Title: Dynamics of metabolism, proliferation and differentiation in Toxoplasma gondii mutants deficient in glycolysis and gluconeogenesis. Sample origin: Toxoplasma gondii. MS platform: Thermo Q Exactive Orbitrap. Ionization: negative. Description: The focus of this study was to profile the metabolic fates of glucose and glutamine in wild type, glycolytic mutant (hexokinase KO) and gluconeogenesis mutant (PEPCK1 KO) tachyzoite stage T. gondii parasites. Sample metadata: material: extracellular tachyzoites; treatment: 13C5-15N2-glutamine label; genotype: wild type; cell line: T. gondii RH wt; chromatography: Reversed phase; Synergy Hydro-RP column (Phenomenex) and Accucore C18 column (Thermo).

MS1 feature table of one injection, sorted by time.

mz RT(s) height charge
589.202 692 3.2e5 -
534.192 692 2.9e5 1
121.028 692 1.8e5 -
579.174 692 6.4e4 -
357.182 692 3.9e4 -
538.205 693 3.6e5 1
364.226 693 1.8e5 1
133.086 693 9.6e4 -
528.121 693 3.4e4 1
201.113 693 2.7e5 -
374.255 693 2.7e5 -
429.167 693 5.6e4 -
361.151 693 4.1e4 -
122.024 694 1.3e5 -
188.932 694 3.9e4 -
131.034 694 8.7e4 -
146.960 694 8.3e4 -
239.129 695 7.4e4 -
390.250 695 4.5e4 -
640.292 696 7.3e4 1
380.221 697 5.9e4 1
342.229 698 6.9e4 -
122.024 702 1.2e5 -
388.271 702 7.6e4 1
228.160 706 5.0e4 -
495.118 710 1.1e5 1
344.151 714 3.9e4 -
225.113 717 3.7e4 -
703.263 718 1.3e5 1
693.234 719 1.9e5 1
473.162 719 3.7e4 -
657.258 719 1.2e5 1
395.117 725 4.1e4 1
219.051 726 3.6e5 -
367.130 728 4.2e4 -
459.178 728 9.0e4 1
505.184 730 4.0e4 1
496.158 731 4.9e4 -
495.155 732 1.2e5 -
497.151 732 4.4e4 -
159.102 733 1.5e5 1
683.237 735 1.0e5 1
889.278 735 4.9e4 1
822.293 735 3.8e5 -
553.233 735 1.3e5 1
861.304 735 4.6e4 -
834.268 735 4.0e4 -
219.043 736 5.4e4 -
838.280 736 4.4e4 -
823.296 736 1.1e5 -
860.301 736 9.4e4 -
280.983 736 5.7e4 -
517.256 736 5.5e4 1
344.979 736 9.5e4 -
555.230 736 3.7e4 1
249.067 737 1.6e5 1
434.166 737 5.5e4 -
472.173 738 1.3e5 1
433.162 738 2.4e5 -
296.112 738 9.8e4 -
344.151 739 1.0e5 1
287.150 739 3.7e4 -
565.210 740 8.0e4 1
657.258 740 3.7e5 1
215.128 740 2.6e5 1
220.054 740 4.2e4 -
252.103 740 3.6e4 -
380.127 740 4.5e4 -
417.214 742 7.3e4 1
505.184 743 3.5e4 -
563.262 745 8.3e4 1
473.162 745 5.3e4 -
591.191 745 6.3e4 -
555.213 745 1.0e5 -
183.004 747 4.4e4 -
165.978 748 1.4e5 1
771.251 748 4.4e4 1
275.187 748 3.9e4 -
242.176 748 3.2e5 1
329.234 748 1.2e5 -
528.276 748 1.2e5 -
742.274 748 8.9e4 1
720.254 748 4.3e4 -
447.188 750 4.3e4 1
446.118 751 4.2e4 1
445.115 751 1.8e5 -
223.097 756 6.5e4 1
423.134 756 1.8e5 1
388.160 757 4.3e4 -
555.214 759 1.9e5 1
491.120 761 7.7e4 1
134.048 762 1.2e5 -
481.091 762 6.8e4 1
645.293 762 3.5e4 -
357.062 763 3.1e5 1
186.103 765 3.9e4 -
431.229 767 2.1e5 1
351.218 767 4.9e4 -
863.337 768 1.5e5 1
854.311 768 5.9e4 -
